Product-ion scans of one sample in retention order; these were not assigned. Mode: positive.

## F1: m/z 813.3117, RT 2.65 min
667.3649/14;
679.3604/8;
680.3607/8;
697.3745/56;
698.3771/11;
699.3889/6;
733.3503/100;
734.3496/40;
735.3507/50;
736.3591/15

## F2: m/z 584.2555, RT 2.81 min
114.1282/100;
115.1285/15;
121.0312/7;
163.0386/11;
181.0514/14;
361.1332/7;
425.1316/19;
456.2571/10;
520.2537/32;
584.2533/98

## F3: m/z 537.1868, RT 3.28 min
100.1127/14;
236.0621/10;
327.2482/9;
355.2408/10;
392.1521/10;
411.1328/8;
479.1317/11;
480.1654/11;
481.1403/9;
537.1857/100

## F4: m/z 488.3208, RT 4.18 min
100.1118/40;
101.1161/7;
146.1121/3;
235.2100/3;
242.1729/3;
488.3218/100

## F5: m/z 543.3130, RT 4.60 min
167.0198/7;
440.7329/7;
543.3133/100

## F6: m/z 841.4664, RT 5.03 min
386.1514/11;
567.2599/18;
568.2547/34;
569.2573/18;
682.3175/12;
683.3232/27;
684.3227/16;
837.4615/95;
838.4643/100;
839.4627/39

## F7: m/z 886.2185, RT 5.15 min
140.1052/12;
410.0793/19;
746.2358/13;
790.2210/73;
791.2236/42;
792.2236/37;
850.2446/33;
852.2434/20;
867.2419/13;
886.2207/100

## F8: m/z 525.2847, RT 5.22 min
420.2280/8;
434.2470/12;
435.2536/10;
437.2302/10;
438.2383/6;
495.2732/6;
507.2766/13;
508.2730/12;
509.2807/7;
525.2856/100

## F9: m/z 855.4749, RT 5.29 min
558.2976/34;
559.3176/18;
683.3851/19;
739.4100/37;
740.4096/28;
741.4104/17;
851.4841/27;
852.4700/39;
853.4690/25;
855.4783/100

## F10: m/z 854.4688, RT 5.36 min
182.1164/8;
558.2987/8;
704.3929/7;
739.4086/18;
740.4128/9;
850.4667/15;
851.4575/16;
851.4713/9;
852.4791/9;
854.4713/100

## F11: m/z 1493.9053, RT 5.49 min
525.3799/6;
578.3854/3;
698.4216/11;
737.4979/3;
757.8119/4;
758.3652/8;
758.4443/100;
759.4473/55;
760.4578/6;
761.4930/5

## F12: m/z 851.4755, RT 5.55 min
128.1068/13;
157.1058/12;
380.2570/16;
458.1693/19;
555.3042/16;
567.2592/33;
568.2631/15;
735.4091/15;
818.4485/13;
851.4761/100

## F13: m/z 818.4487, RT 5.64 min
182.1174/2;
522.2758/9;
523.2783/2;
554.2994/3;
576.2850/3;
594.2994/4;
703.3855/18;
704.3883/8;
705.3898/2;
818.4507/100

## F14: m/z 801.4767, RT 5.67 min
128.1065/26;
156.1013/44;
157.1043/11;
168.0470/11;
182.1172/15;
293.1761/12;
555.3035/11;
797.4695/100;
798.4706/75;
799.4705/25

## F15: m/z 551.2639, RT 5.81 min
352.1659/9;
418.2584/9;
433.1996/9;
463.2085/11;
464.2150/9;
474.8916/10;
521.2546/27;
522.2496/9;
523.2734/11;
551.2640/100

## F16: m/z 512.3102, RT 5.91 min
154.0827/5;
259.1509/6;
276.1541/6;
292.1508/100;
293.1528/22;
444.3070/9;
458.3210/11;
476.3303/46;
477.3302/17;
512.3083/30

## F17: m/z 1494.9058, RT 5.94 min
525.3694/2;
617.4233/2;
676.4357/2;
677.4426/2;
698.4208/8;
699.4223/3;
758.4442/100;
759.4466/38;
760.4475/13;
761.4572/3

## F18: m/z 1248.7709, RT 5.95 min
638.4012/16;
698.4193/35;
700.4338/5;
758.4445/100;
759.4460/41;
760.4510/15;
774.4266/5

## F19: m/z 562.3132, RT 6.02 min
156.1141/8;
211.1878/7;
239.0891/7;
320.6715/7;
394.2367/29;
395.2402/15;
396.2380/6;
459.2395/7;
560.3627/10;
562.3148/100

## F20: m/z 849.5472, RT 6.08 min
194.1534/9;
211.1409/5;
222.1482/100;
223.1523/13;
274.1422/9;
335.2321/84;
336.2365/22;
508.2739/7;
628.4034/6;
849.5496/40

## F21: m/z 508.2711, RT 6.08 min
196.1340/9;
274.1441/6;
292.1552/5;
307.6816/8;
308.1846/7;
334.7026/12;
355.6557/5;
397.6965/8;
398.2028/8;
508.2721/100

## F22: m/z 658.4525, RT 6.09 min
194.1540/9;
222.1486/71;
222.2243/5;
223.1505/11;
223.1782/5;
335.2314/100;
336.2329/14;
337.2440/7;
437.3042/6;
658.4559/16

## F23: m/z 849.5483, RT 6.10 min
192.1020/3;
194.1508/7;
222.1479/100;
223.1520/14;
274.1422/7;
335.2316/71;
336.2345/15;
508.2750/4;
545.3680/5;
849.5491/23

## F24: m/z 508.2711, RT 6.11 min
161.0574/8;
196.1341/11;
274.1467/8;
292.1599/9;
334.7003/8;
355.1562/11;
397.6967/15;
398.2012/9;
505.3488/7;
508.2717/100

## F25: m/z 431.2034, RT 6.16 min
132.0608/7;
159.0804/7;
163.0787/8;
177.0833/5;
187.1111/9;
205.1199/36;
206.1229/7;
243.1398/6;
429.1953/6;
431.2026/100

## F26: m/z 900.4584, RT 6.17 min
162.1377/7;
184.0729/7;
531.3759/5;
591.2452/5;
604.2791/6;
658.2965/5;
785.3943/15;
786.3859/5;
788.4271/5;
900.4595/100

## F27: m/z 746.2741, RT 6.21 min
313.0887/7;
398.0814/18;
611.2604/6;
629.2656/7;
660.2043/8;
714.2498/25;
715.2569/9;
720.2750/5;
744.4216/6;
746.2730/100

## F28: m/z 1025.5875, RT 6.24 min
919.3623/5;
1025.5885/100

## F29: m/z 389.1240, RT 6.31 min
110.1024/7;
149.0229/9;
265.1451/7;
279.1270/6;
317.1712/10;
318.1677/7;
353.1476/100;
354.1524/15;
355.1431/20;
356.9969/7

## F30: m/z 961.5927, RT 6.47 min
142.0870/2;
210.1479/5;
211.1526/3;
323.2303/8;
324.2358/3;
335.2344/3;
489.2750/2;
628.3566/3;
837.5453/4;
961.5940/100

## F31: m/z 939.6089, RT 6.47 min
194.1534/4;
222.1481/59;
223.1524/9;
324.2272/3;
335.2325/100;
336.2350/23;
545.3696/5;
546.3698/3;
658.4553/4;
718.4681/3

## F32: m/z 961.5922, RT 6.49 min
210.1476/2;
257.1288/1;
323.2335/4;
324.2274/2;
489.2790/1;
627.3694/1;
740.4349/1;
946.6205/1;
959.6582/1;
961.5905/100

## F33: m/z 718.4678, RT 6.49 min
126.0548/20;
196.1322/14;
210.1483/32;
211.1432/45;
324.2280/100;
325.2308/16;
437.3117/68;
438.3133/19;
564.4105/36;
718.4631/27

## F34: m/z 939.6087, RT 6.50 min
194.1526/3;
222.1485/59;
223.1516/8;
324.2269/4;
335.2322/100;
336.2349/20;
337.2380/3;
545.3669/5;
658.4525/5;
718.4666/5

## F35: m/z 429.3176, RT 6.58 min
149.0983/5;
194.0834/6;
300.0418/5;
315.1550/4;
367.2170/5;
369.6557/8;
413.3758/5;
429.3171/100

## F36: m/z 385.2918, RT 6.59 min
151.0377/5;
177.0543/5;
218.1287/6;
243.1367/6;
287.0970/5;
385.2917/100

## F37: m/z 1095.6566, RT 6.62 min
121.1028/8;
213.1270/6;
550.3170/7;
629.2463/8;
980.5872/8;
1051.6561/7;
1052.6813/7;
1075.6748/6;
1093.6616/6;
1095.6586/100

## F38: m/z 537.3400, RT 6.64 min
104.1057/32;
137.0596/26;
193.1238/57;
294.1825/23;
435.2509/27;
439.2128/22;
507.2726/100;
508.2745/25;
520.3290/37;
537.3403/47

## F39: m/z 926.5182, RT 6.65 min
438.6954/8;
651.3600/5;
789.9401/5;
922.0147/22;
923.0162/19;
924.0220/5;
926.5216/100

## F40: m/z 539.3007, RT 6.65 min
421.2374/17;
422.2441/8;
434.2469/22;
435.2539/25;
436.2551/9;
451.2451/7;
463.2828/6;
507.2733/26;
508.2787/10;
539.3009/100

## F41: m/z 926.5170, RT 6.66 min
273.0702/6;
333.1651/5;
348.0865/5;
662.3351/5;
921.9078/6;
922.0156/17;
922.3776/4;
923.0185/20;
924.0168/4;
926.5238/100

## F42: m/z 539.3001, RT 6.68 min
421.2386/15;
422.2398/6;
434.2445/11;
435.2516/29;
436.2549/13;
463.2855/6;
494.2646/6;
507.2753/29;
508.2753/9;
539.3003/100

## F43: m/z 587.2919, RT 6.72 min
113.0227/10;
134.0546/10;
155.1019/13;
299.1357/25;
300.1359/11;
315.1727/12;
343.1699/12;
404.1640/10;
433.1927/28;
587.2914/100

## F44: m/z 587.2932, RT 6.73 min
113.0199/9;
131.0899/8;
222.1069/7;
299.1332/21;
315.1659/14;
343.1584/8;
404.1672/9;
433.1973/15;
585.2817/8;
587.2896/100

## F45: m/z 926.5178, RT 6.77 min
471.7481/1;
537.3374/1;
591.3724/1;
609.3923/3;
610.3936/2;
651.3597/2;
922.0038/5;
923.0093/2;
923.9902/1;
926.5184/100

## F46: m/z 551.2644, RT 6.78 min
421.2285/6;
461.2756/7;
463.2090/7;
516.3621/18;
517.3565/9;
522.2328/9;
523.2655/6;
533.2499/12;
549.3356/13;
551.2628/100

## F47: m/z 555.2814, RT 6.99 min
137.0579/21;
232.1302/26;
260.1280/19;
328.1305/24;
332.1800/39;
516.3678/29;
517.3707/20;
552.2678/19;
552.3353/16;
555.2835/100

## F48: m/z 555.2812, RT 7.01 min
131.0472/29;
232.1305/42;
328.1293/20;
332.1809/30;
333.1898/20;
346.1483/18;
464.2138/20;
516.3583/17;
552.2678/39;
555.2822/100

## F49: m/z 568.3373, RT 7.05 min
348.1771/100;
349.1772/16;
358.2004/11;
444.3073/8;
500.3316/8;
531.3802/9;
532.3611/25;
533.3636/10;
566.3610/18;
568.3385/38

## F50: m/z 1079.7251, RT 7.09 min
428.3118/3;
514.3859/100;
515.3882/29;
516.3890/5;
550.3627/90;
551.3651/28;
552.3596/30;
553.3618/11;
554.3572/2;
1077.7327/2

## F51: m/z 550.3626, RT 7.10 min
277.1671/2;
428.3120/56;
429.3151/13;
430.3214/2;
511.3785/2;
511.8815/3;
514.3856/100;
515.3872/33;
516.3900/6;
550.3616/97

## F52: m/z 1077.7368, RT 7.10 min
428.3122/3;
429.3169/1;
514.3860/100;
515.3887/26;
516.3914/4;
550.3626/77;
551.3652/20;
552.3600/18;
553.3612/5;
1077.7341/1

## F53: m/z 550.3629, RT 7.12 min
208.1301/2;
410.3000/2;
428.3130/50;
429.3154/14;
456.3046/3;
514.3851/100;
515.3893/22;
516.3882/5;
530.3434/3;
550.3619/73

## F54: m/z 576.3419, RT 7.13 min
131.0470/21;
140.1065/21;
154.0857/13;
169.1328/15;
176.1066/12;
197.1277/97;
198.1306/18;
225.1946/12;
253.1888/65;
576.3417/100

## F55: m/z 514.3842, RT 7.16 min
129.1250/7;
224.1488/8;
251.1413/8;
303.1832/11;
346.1753/10;
403.1086/7;
428.3106/49;
429.3145/25;
430.3184/7;
514.3827/100

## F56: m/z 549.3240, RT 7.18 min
193.1220/6;
398.7293/30;
399.2328/14;
428.3120/11;
429.3139/8;
514.3854/16;
515.3929/7;
528.3416/6;
530.3406/7;
549.3242/100

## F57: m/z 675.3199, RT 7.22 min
264.0619/10;
265.0629/5;
276.0613/100;
277.0622/26;
278.0589/15;
293.0885/12;
294.0945/7;
441.1763/17;
442.1827/6;
675.3193/66

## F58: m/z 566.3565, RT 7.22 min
162.0875/15;
291.1756/38;
292.1560/13;
348.1766/14;
444.3049/86;
445.3080/14;
530.3792/74;
531.3875/29;
564.3531/13;
566.3553/100

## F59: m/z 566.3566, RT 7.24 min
162.0880/27;
205.1062/17;
220.1301/30;
291.1797/60;
292.1755/21;
444.3114/52;
445.3178/14;
530.3797/74;
531.3857/29;
566.3561/100

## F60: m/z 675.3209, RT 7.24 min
264.0622/14;
276.0016/7;
276.0601/100;
277.0655/16;
278.0605/10;
293.0863/16;
294.0831/5;
441.1785/13;
443.1693/5;
675.3204/61

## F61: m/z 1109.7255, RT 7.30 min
346.1972/73;
347.1995/11;
512.3718/8;
513.3742/5;
530.3801/37;
531.3838/11;
566.3568/100;
567.3597/28;
568.3554/29;
569.3573/9

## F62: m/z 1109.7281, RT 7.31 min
346.1985/75;
347.2017/14;
512.3697/6;
513.3737/3;
530.3806/32;
531.3846/11;
566.3575/100;
567.3605/27;
568.3569/25;
569.3595/6

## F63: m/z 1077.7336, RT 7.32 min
326.2068/55;
492.3618/31;
494.3578/38;
512.3741/29;
514.3859/100;
528.3817/35;
530.3766/39;
550.3618/83;
551.2640/53;
1059.6970/43

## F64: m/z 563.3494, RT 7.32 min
260.1252/22;
294.1041/5;
346.1986/100;
347.2002/9;
426.2978/6;
444.3074/5;
498.3556/7;
527.8748/6;
530.3800/25;
531.3841/6

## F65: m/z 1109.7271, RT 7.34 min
346.1987/74;
347.2006/13;
512.3683/7;
528.3659/7;
530.3808/37;
531.3843/13;
564.3408/8;
566.3583/100;
567.3610/29;
568.3551/25

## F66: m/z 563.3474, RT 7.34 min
260.1263/24;
278.1707/8;
346.1977/100;
347.2017/15;
442.2853/9;
498.3508/7;
512.3687/8;
528.3639/12;
530.3815/19;
531.3809/11

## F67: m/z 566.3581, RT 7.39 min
162.0887/14;
205.1064/31;
206.1132/14;
220.1303/19;
291.1796/88;
292.1825/15;
346.1968/9;
530.3805/44;
531.3821/12;
566.3571/100

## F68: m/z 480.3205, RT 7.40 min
163.0950/2;
185.1578/2;
444.2337/2;
444.3440/100;
444.5132/2;
445.3476/27;
446.3513/8;
480.3204/25

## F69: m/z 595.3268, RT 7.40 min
421.2367/11;
422.2424/7;
465.2269/6;
476.2569/4;
494.2679/16;
524.2423/5;
553.2795/98;
554.2814/39;
555.2887/9;
595.3264/100

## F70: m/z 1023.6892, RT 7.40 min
291.1799/100;
292.1827/14;
444.3435/19;
480.3193/7;
530.3801/26;
531.3835/7;
566.3582/90;
567.3596/26;
568.3548/25;
569.3572/7

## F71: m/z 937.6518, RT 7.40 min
291.1807/5;
444.3441/100;
445.3462/33;
446.3500/5;
480.2434/5;
480.3197/53;
481.3243/31;
482.3162/25;
483.3242/10;
566.3578/5

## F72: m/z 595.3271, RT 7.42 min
421.2358/8;
465.2273/5;
479.2428/4;
494.2643/13;
495.2655/4;
509.2866/4;
553.2783/97;
554.2840/33;
555.2820/7;
595.3265/100

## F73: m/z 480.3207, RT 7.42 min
107.0870/1;
175.1117/1;
209.1320/1;
442.3310/1;
444.3425/100;
444.4804/1;
445.3464/19;
446.3506/3;
478.3245/1;
480.3204/23

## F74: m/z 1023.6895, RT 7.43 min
291.1790/100;
292.1835/21;
444.3429/30;
480.3188/17;
528.3623/11;
530.3792/30;
566.3566/92;
567.3609/30;
568.3583/27;
569.3587/12

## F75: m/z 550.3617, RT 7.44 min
291.1808/16;
311.1876/30;
329.1983/57;
330.2036/16;
428.3137/44;
512.3699/18;
514.3850/84;
515.3880/36;
548.3463/21;
550.3608/100

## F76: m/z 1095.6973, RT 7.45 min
291.1780/49;
346.1977/56;
514.3847/100;
515.3841/33;
550.3619/96;
551.3634/34;
552.3566/35;
566.3572/81;
567.3603/36;
1095.6941/81

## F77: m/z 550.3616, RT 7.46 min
293.1750/17;
311.1890/35;
329.1995/24;
330.1996/17;
426.3022/24;
428.3143/61;
429.3169/20;
514.3846/100;
515.3884/44;
550.3610/58

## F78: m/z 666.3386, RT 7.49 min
182.0637/8;
194.0623/26;
196.0554/6;
224.0736/22;
236.0733/100;
237.0744/15;
253.0988/10;
254.0866/11;
401.1970/7;
666.3362/42

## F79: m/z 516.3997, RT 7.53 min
46.9699/7;
123.0985/7;
137.0559/5;
430.3295/18;
431.3295/6;
506.3526/5;
516.4023/100

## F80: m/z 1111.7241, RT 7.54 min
291.1783/60;
292.1842/13;
346.1995/18;
512.3719/18;
530.3826/31;
531.3838/15;
566.3561/100;
567.3593/23;
568.3551/18;
569.3622/11

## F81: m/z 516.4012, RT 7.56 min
143.0835/4;
150.0884/3;
298.1809/3;
430.3238/15;
431.3344/4;
498.3337/3;
514.2710/3;
516.4007/100

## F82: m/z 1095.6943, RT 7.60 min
291.1785/31;
512.3688/15;
513.3711/12;
514.3870/33;
515.3862/22;
516.3969/12;
532.4019/13;
550.3597/39;
566.3558/20;
1095.6927/100

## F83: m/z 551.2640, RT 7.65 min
428.3125/16;
446.2113/8;
461.2337/14;
495.2689/9;
514.3846/31;
523.2723/9;
533.2521/30;
534.2545/11;
549.2490/13;
551.2646/100

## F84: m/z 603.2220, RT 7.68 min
457.2014/11;
485.2325/12;
498.1982/25;
499.2101/32;
500.2136/19;
501.2196/13;
527.2086/27;
528.3638/26;
529.2217/14;
603.2228/100

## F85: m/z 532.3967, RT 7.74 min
260.1241/74;
261.1281/14;
346.1987/100;
347.1997/23;
348.2018/8;
414.2980/11;
494.3582/9;
512.3638/7;
514.3784/7;
532.3960/72

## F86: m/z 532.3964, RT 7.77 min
260.1254/41;
261.1271/10;
346.1986/100;
347.2018/15;
494.3582/7;
500.3716/10;
511.3690/5;
512.3669/9;
514.3821/7;
532.3956/55

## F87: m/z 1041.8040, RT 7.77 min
278.1690/13;
346.1964/52;
347.1981/21;
514.3862/18;
516.4020/16;
532.3958/100;
533.3162/11;
533.3965/22;
550.3563/19;
551.3539/10

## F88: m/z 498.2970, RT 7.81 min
181.1201/2;
190.0868/4;
438.3065/2;
459.4124/2;
498.2963/100

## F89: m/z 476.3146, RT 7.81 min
117.0713/24;
119.0490/6;
150.0900/35;
168.1012/100;
169.1036/16;
185.1316/9;
225.1622/7;
292.1869/9;
304.1893/9;
476.3161/68

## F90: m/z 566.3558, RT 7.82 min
206.0781/23;
211.1557/8;
276.1523/13;
292.1148/13;
292.1495/100;
346.2032/11;
528.3972/11;
530.3785/22;
531.3820/9;
566.3551/45

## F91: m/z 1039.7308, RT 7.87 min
291.1419/3;
291.1806/15;
292.1524/2;
292.1812/2;
498.2979/2;
530.3226/100;
531.3265/36;
532.3290/8;
532.3945/12;
533.3966/4

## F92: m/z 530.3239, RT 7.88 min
205.1050/7;
291.1423/5;
291.1787/17;
409.7698/4;
414.2850/4;
446.3201/4;
496.3753/7;
510.3669/4;
512.3754/5;
530.3239/100

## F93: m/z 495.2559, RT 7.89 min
105.0680/6;
168.1006/29;
175.1081/6;
190.0843/6;
337.1603/15;
351.1685/7;
476.3163/15;
477.3143/6;
493.3559/5;
495.2567/100

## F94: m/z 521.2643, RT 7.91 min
152.0554/9;
184.1162/15;
256.1136/14;
264.1364/15;
278.1581/19;
304.1793/12;
305.1803/10;
359.1583/10;
483.2435/14;
521.2611/100

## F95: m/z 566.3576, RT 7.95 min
105.0680/7;
206.0760/39;
207.0848/7;
210.1472/6;
260.1242/6;
285.1433/6;
292.1505/100;
293.1538/13;
530.3779/11;
566.3555/37

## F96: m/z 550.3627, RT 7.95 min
292.0923/10;
412.3103/14;
428.3122/51;
429.3142/14;
514.3325/10;
514.3848/100;
515.3849/35;
521.2069/12;
548.3453/11;
550.3625/81

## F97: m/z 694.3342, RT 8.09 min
131.0491/32;
176.1099/6;
241.1393/10;
306.1466/17;
307.1524/7;
328.1292/49;
329.1311/11;
389.1920/47;
390.1976/27;
694.3333/100

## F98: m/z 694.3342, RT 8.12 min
131.0486/29;
140.0012/10;
241.1398/15;
306.1473/21;
328.1315/67;
329.1326/20;
330.1316/12;
389.1921/77;
390.1943/17;
694.3352/100

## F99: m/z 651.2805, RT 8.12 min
491.2067/87;
492.2130/26;
493.2599/14;
505.2182/15;
521.2565/17;
536.2433/17;
537.2464/71;
563.2259/28;
565.2534/17;
651.2813/100

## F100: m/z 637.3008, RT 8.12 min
477.2286/11;
516.2472/8;
533.2567/15;
537.2503/8;
550.2580/8;
551.2636/100;
552.2676/40;
553.2707/9;
559.2352/13;
637.3014/100

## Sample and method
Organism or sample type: Alcyonacea (coral)
Acquired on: maXis 4G
Study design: Extracts of coral samples and some cyanobacterial collections were profiled by LC-MS/MS for a GNPS molecular networking survey.
Preparation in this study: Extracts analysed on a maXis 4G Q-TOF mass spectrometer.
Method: maXis 4G, LC-MS/MS
Material: coral extract
Data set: SIO coral
